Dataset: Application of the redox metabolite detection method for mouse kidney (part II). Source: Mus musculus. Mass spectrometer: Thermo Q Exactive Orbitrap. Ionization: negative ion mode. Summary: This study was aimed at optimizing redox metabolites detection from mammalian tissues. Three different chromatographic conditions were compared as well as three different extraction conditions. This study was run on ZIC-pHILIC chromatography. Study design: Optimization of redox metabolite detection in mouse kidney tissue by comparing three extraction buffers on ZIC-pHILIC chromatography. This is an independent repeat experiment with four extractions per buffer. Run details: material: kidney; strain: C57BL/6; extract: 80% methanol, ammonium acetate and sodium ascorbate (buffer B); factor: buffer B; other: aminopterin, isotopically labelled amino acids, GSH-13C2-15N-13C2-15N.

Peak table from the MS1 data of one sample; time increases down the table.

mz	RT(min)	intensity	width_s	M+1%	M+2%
201.113	2.19	1.0e5	7	-	-
602.310	2.19	1.0e5	16	-	-
460.258	2.19	9.9e4	9	-	-
243.143	2.19	9.5e4	7	-	-
217.018	2.19	9.0e4	7	-	-
430.281	2.19	8.1e4	6	-	-
283.155	2.19	7.9e4	9	-	-
485.331	2.19	7.3e4	12	-	-
301.158	2.21	3.4e5	10	-	-
270.080	2.21	2.6e5	10	17	-
151.076	2.21	2.4e5	10	-	-
270.062	2.21	1.8e5	9	-	-
233.075	2.21	1.6e5	10	-	-
200.075	2.21	1.4e5	9	-	-
132.929	2.21	1.2e5	28	-	-
88.004	2.21	9.6e4	16	-	-
329.027	2.21	9.4e4	7	-	-
373.151	2.21	8.7e4	7	-	-
296.070	2.21	7.9e4	6	-	-
250.064	2.21	7.9e4	11	-	-
405.264	2.21	7.7e4	6	-	-
347.062	2.21	7.7e4	7	-	-
281.139	2.23	1.9e5	10	-	-
239.048	2.23	1.4e5	8	-	-
432.297	2.23	1.3e5	13	-	-
286.166	2.23	9.3e4	6	-	-
238.036	2.23	7.2e4	7	-	-
242.176	2.24	4.6e5	7	-	-
141.092	2.24	2.9e5	16	-	-
263.129	2.24	1.2e5	16	-	-
528.294	2.24	1.1e5	9	-	-
542.310	2.24	1.0e5	15	-	-
90.971	2.24	9.6e4	9	-	-
139.076	2.24	9.5e4	26	-	-
796.566	2.24	9.0e4	12	-	-
369.215	2.24	8.7e4	9	-	-
303.138	2.24	7.4e4	7	-	-
277.156	2.26	2.9e5	9	16	-
361.202	2.26	1.7e5	8	-	-
359.187	2.26	1.6e5	7	-	-
